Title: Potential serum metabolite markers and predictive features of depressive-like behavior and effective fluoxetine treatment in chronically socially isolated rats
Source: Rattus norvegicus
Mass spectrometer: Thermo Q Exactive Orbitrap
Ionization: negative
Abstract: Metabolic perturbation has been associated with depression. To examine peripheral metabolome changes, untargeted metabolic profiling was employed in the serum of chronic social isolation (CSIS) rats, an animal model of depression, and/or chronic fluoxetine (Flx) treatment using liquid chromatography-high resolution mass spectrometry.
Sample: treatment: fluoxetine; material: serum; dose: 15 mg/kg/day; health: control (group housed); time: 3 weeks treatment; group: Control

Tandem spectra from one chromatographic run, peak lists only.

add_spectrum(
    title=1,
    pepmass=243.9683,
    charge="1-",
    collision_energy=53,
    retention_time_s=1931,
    masses=np.array([99.9265, 61.9885, 60.0917, 60.0511, 53.9697]),
    heights=np.array([100, 71, 64, 66, 68])
)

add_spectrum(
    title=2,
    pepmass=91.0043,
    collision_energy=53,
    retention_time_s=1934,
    masses=np.array([85.9816, 84.0802, 78.9585, 78.1015, 72.0673, 72.0468, 68.9393, 67.0346, 63.9884, 63.9577, 62.9866, 62.9133, 59.9854, 59.0266, 54.0587]),
    heights=np.array([93, 97, 93, 93, 86, 100, 78, 72, 81, 81, 75, 75, 85, 99, 100])
)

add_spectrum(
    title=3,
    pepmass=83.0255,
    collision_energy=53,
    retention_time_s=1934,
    masses=np.array([83.0255, 80.6297, 65.2851, 54.1261, 51.7302]),
    heights=np.array([100, 44, 39, 38, 37])
)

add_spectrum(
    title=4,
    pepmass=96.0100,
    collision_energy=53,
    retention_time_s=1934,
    masses=np.array([96.0104, 75.7169, 68.0142]),
    heights=np.array([37, 31, 100])
)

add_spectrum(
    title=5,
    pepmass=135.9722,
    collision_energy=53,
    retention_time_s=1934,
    masses=np.array([91.9757, 91.0338, 61.9882, 55.9477]),
    heights=np.array([59, 60, 100, 51])
)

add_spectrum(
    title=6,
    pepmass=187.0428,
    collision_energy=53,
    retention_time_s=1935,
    masses=np.array([187.0427, 168.7978, 168.1052, 87.8946]),
    heights=np.array([100, 92, 91, 78])
)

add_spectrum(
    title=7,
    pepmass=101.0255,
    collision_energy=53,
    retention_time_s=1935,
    masses=np.array([99.4340, 91.9744, 72.8147]),
    heights=np.array([58, 100, 56])
)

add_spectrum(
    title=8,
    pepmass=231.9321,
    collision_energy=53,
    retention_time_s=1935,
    masses=np.array([98.7795, 95.5994, 89.5383, 74.5409, 71.4513, 61.9883, 57.2888]),
    heights=np.array([78, 72, 59, 68, 53, 100, 58])
)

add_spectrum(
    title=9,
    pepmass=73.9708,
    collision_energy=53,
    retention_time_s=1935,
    masses=np.array([50.9174]),
    heights=np.array([100])
)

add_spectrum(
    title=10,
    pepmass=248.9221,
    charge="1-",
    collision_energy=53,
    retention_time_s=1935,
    masses=np.array([134.1600, 91.9752, 58.0773, 51.0628]),
    heights=np.array([57, 100, 49, 44])
)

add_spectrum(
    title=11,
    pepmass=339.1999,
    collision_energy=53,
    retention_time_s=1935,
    masses=np.array([257.3203, 195.1371, 126.9260, 95.0624, 91.9768, 91.9716]),
    heights=np.array([58, 56, 53, 63, 100, 54])
)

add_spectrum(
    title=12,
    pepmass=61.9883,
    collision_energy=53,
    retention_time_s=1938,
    masses=np.array([61.9883]),
    heights=np.array([100])
)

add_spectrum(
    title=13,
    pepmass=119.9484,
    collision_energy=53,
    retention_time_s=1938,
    masses=np.array([96.0581, 87.0227, 72.8906, 61.9883, 55.9300]),
    heights=np.array([5, 6, 6, 100, 6])
)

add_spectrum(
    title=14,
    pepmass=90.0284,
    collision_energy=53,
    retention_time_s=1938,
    masses=np.array([90.0287, 61.8255, 59.8889, 57.3887]),
    heights=np.array([100, 24, 26, 28])
)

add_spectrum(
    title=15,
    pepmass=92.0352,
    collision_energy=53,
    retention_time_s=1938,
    masses=np.array([92.0354, 84.8825, 75.0696, 55.9900]),
    heights=np.array([100, 35, 34, 28])
)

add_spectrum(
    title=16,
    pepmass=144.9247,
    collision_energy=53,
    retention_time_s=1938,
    masses=np.array([90.4928, 86.5548, 81.7575, 63.4177, 56.9792, 54.9802]),
    heights=np.array([100, 83, 76, 91, 83, 79])
)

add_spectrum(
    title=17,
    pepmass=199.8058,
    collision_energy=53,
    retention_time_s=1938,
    masses=np.array([110.8948, 76.4123, 69.9965, 68.7930, 64.7487, 63.6745, 59.1911, 54.0084, 50.0989]),
    heights=np.array([76, 100, 70, 70, 69, 68, 77, 75, 71])
)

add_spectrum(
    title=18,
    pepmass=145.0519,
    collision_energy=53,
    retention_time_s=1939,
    masses=np.array([95.6143, 91.9726, 79.3258, 73.8074, 54.5398]),
    heights=np.array([70, 100, 89, 77, 84])
)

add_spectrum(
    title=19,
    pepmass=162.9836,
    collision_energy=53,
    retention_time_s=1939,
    masses=np.array([134.9814, 131.0493, 91.9753, 61.9885, 53.0781, 50.0789]),
    heights=np.array([86, 91, 100, 84, 91, 74])
)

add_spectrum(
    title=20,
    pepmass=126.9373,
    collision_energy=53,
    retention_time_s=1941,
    masses=np.array([121.2922, 118.2745, 88.6476, 79.9300, 50.7700]),
    heights=np.array([94, 89, 100, 82, 84])
)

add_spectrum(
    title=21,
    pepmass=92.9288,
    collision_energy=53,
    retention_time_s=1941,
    masses=np.array([92.9289, 66.0930, 65.0147]),
    heights=np.array([100, 68, 86])
)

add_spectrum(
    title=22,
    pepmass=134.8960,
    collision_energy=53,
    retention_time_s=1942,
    masses=np.array([134.8959, 103.9479, 99.9265, 59.9422]),
    heights=np.array([100, 22, 41, 19])
)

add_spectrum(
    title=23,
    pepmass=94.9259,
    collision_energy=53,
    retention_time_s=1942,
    masses=np.array([86.4544, 80.4145, 74.1047, 65.9720, 65.5748, 65.0750, 64.1245, 63.0996, 59.3998, 53.6195, 51.2544]),
    heights=np.array([100, 86, 75, 73, 75, 69, 77, 71, 85, 73, 72])
)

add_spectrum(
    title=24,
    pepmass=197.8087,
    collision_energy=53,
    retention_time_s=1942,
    masses=np.array([162.8405, 126.4157, 88.4452, 76.5741, 71.8071, 66.1281]),
    heights=np.array([100, 45, 45, 37, 45, 41])
)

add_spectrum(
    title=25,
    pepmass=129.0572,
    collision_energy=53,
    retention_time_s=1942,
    masses=np.array([93.9170, 89.7578, 73.8126, 64.1972, 57.2932]),
    heights=np.array([99, 100, 98, 87, 90])
)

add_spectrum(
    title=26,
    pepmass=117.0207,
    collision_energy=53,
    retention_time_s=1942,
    masses=np.array([99.9268, 73.0297, 69.0020]),
    heights=np.array([100, 18, 15])
)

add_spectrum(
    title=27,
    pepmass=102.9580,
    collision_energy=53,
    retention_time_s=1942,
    masses=np.array([94.2051, 76.9511, 58.8319]),
    heights=np.array([100, 100, 89])
)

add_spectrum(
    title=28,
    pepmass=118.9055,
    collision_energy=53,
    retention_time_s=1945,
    masses=np.array([84.8917, 81.0651, 79.2355, 74.5994, 71.6654, 57.3305, 54.4907]),
    heights=np.array([94, 93, 96, 100, 82, 100, 85])
)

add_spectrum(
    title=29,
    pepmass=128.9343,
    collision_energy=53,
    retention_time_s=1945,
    masses=np.array([94.3447, 68.6152, 60.7522]),
    heights=np.array([100, 87, 78])
)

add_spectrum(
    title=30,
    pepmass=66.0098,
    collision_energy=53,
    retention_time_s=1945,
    masses=np.array([66.0098, 57.8027, 57.0182, 53.6149, 53.0724]),
    heights=np.array([100, 5, 5, 5, 5])
)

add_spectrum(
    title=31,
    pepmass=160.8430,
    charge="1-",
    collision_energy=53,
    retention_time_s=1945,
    masses=np.array([136.1964, 122.4866, 106.5748, 57.2168, 53.0251, 51.2199]),
    heights=np.array([99, 100, 79, 75, 82, 72])
)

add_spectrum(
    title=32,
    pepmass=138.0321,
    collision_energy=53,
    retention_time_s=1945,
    masses=np.array([111.0444, 82.3213]),
    heights=np.array([81, 100])
)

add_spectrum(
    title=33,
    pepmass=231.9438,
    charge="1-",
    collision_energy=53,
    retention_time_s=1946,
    masses=np.array([163.1969, 127.0992, 111.0311, 66.0797, 61.9883, 55.9081]),
    heights=np.array([100, 98, 76, 78, 98, 64])
)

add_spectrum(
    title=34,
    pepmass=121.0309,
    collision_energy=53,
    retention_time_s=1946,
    masses=np.array([121.0313, 93.3900, 90.3241, 80.3116, 78.8771, 75.0492, 59.6041]),
    heights=np.array([100, 69, 70, 66, 62, 68, 61])
)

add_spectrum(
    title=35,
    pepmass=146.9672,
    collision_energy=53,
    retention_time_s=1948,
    masses=np.array([61.9882]),
    heights=np.array([100])
)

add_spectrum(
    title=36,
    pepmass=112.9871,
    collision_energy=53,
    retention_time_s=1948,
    masses=np.array([96.5512, 77.3839, 73.2836, 68.9958, 55.4717, 50.4751]),
    heights=np.array([37, 33, 35, 100, 36, 27])
)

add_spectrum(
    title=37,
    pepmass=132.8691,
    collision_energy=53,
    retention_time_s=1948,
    masses=np.array([132.8692, 128.9051, 104.0800, 103.9098, 90.9499, 62.9729]),
    heights=np.array([100, 31, 33, 29, 32, 26])
)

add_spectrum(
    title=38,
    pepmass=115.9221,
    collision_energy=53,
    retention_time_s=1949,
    masses=np.array([115.9216, 103.5848, 99.6142, 56.5179, 54.1257, 53.8980]),
    heights=np.array([99, 100, 97, 96, 77, 87])
)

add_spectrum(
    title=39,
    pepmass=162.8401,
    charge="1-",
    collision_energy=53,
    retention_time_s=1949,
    masses=np.array([162.8401, 105.4424, 83.7976, 81.5169, 73.2915, 61.9883, 59.7608]),
    heights=np.array([100, 57, 61, 58, 73, 81, 57])
)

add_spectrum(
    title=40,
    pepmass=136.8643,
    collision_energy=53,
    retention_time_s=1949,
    masses=np.array([136.8642, 129.4155, 110.3868, 99.5617, 97.7867, 91.9782, 62.5882, 58.3670]),
    heights=np.array([100, 53, 56, 60, 74, 55, 61, 58])
)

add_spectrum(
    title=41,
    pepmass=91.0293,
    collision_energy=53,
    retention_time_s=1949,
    masses=np.array([84.2533, 82.7767, 61.2302, 51.8637]),
    heights=np.array([81, 88, 100, 74])
)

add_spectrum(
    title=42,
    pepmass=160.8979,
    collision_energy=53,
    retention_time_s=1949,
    masses=np.array([152.6824, 121.4660, 78.1722, 77.2753, 73.8597, 73.1586, 59.0951, 58.5371, 50.7625]),
    heights=np.array([100, 98, 86, 87, 81, 88, 84, 86, 83])
)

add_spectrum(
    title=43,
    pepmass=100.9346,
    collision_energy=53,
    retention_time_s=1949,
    masses=np.array([89.3574, 65.3980, 57.9432, 55.5156, 54.0057]),
    heights=np.array([88, 91, 90, 100, 88])
)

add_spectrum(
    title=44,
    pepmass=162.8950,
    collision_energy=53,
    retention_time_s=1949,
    masses=np.array([150.8756, 86.6832, 54.4262, 51.6086]),
    heights=np.array([100, 85, 91, 84])
)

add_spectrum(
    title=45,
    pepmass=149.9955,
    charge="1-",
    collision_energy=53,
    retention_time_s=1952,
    masses=np.array([98.9548, 85.1851]),
    heights=np.array([100, 76])
)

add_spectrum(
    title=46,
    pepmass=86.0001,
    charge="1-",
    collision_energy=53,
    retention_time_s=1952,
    masses=np.array([86.0001]),
    heights=np.array([100])
)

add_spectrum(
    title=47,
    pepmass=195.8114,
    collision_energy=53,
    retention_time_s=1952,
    masses=np.array([195.8136, 160.8430, 111.9738, 76.0473]),
    heights=np.array([53, 100, 49, 43])
)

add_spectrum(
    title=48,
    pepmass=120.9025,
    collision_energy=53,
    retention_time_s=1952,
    masses=np.array([108.0593, 88.2352]),
    heights=np.array([100, 89])
)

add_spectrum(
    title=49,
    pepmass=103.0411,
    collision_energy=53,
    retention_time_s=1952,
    masses=np.array([96.4409, 91.9728, 71.0959]),
    heights=np.array([82, 100, 83])
)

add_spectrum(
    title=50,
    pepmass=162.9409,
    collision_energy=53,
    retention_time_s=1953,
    masses=np.array([157.5616, 152.7550, 105.6042, 91.9753, 86.5296, 81.7975]),
    heights=np.array([100, 79, 91, 83, 73, 92])
)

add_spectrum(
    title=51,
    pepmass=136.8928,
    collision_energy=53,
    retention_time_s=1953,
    masses=np.array([136.8926, 128.1693, 91.9777, 61.0062, 59.0515]),
    heights=np.array([100, 71, 70, 64, 64])
)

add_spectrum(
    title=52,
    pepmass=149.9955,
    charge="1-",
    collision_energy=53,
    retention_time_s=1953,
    masses=np.array([148.4236, 118.9708, 117.1126, 72.2018, 62.4224]),
    heights=np.array([94, 90, 100, 84, 90])
)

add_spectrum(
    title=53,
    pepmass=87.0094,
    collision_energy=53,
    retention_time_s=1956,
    masses=np.array([69.7278, 67.4626, 65.3107, 57.2982]),
    heights=np.array([90, 100, 85, 79])
)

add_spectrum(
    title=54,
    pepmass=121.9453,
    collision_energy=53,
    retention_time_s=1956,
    masses=np.array([61.9883, 60.6631]),
    heights=np.array([100, 14])
)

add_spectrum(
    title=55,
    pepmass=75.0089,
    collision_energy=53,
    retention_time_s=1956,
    masses=np.array([75.0091, 67.5752, 56.6200]),
    heights=np.array([100, 48, 51])
)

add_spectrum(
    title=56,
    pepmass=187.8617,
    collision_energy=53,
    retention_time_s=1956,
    masses=np.array([141.8689, 76.3022, 66.9524, 65.8779, 57.4689]),
    heights=np.array([100, 46, 44, 40, 39])
)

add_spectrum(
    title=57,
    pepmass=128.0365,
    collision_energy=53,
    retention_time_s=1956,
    masses=np.array([99.4110, 99.0246, 79.5545, 64.5367, 58.7947, 57.0399, 54.3959]),
    heights=np.array([95, 92, 96, 88, 100, 81, 79])
)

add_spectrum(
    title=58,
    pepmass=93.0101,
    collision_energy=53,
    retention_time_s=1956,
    masses=np.array([93.0100, 74.5281, 65.0143, 62.2506, 59.9163]),
    heights=np.array([100, 60, 86, 64, 77])
)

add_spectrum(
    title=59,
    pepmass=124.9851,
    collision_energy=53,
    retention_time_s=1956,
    masses=np.array([122.7074, 103.7370, 83.8564, 62.6693, 61.9883, 61.1051, 56.9884]),
    heights=np.array([72, 69, 60, 54, 100, 65, 52])
)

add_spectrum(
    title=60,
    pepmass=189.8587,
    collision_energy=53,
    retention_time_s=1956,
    masses=np.array([127.9198, 112.5795, 81.6024, 63.5793, 59.5990, 58.7732, 57.0955]),
    heights=np.array([100, 83, 90, 74, 71, 76, 69])
)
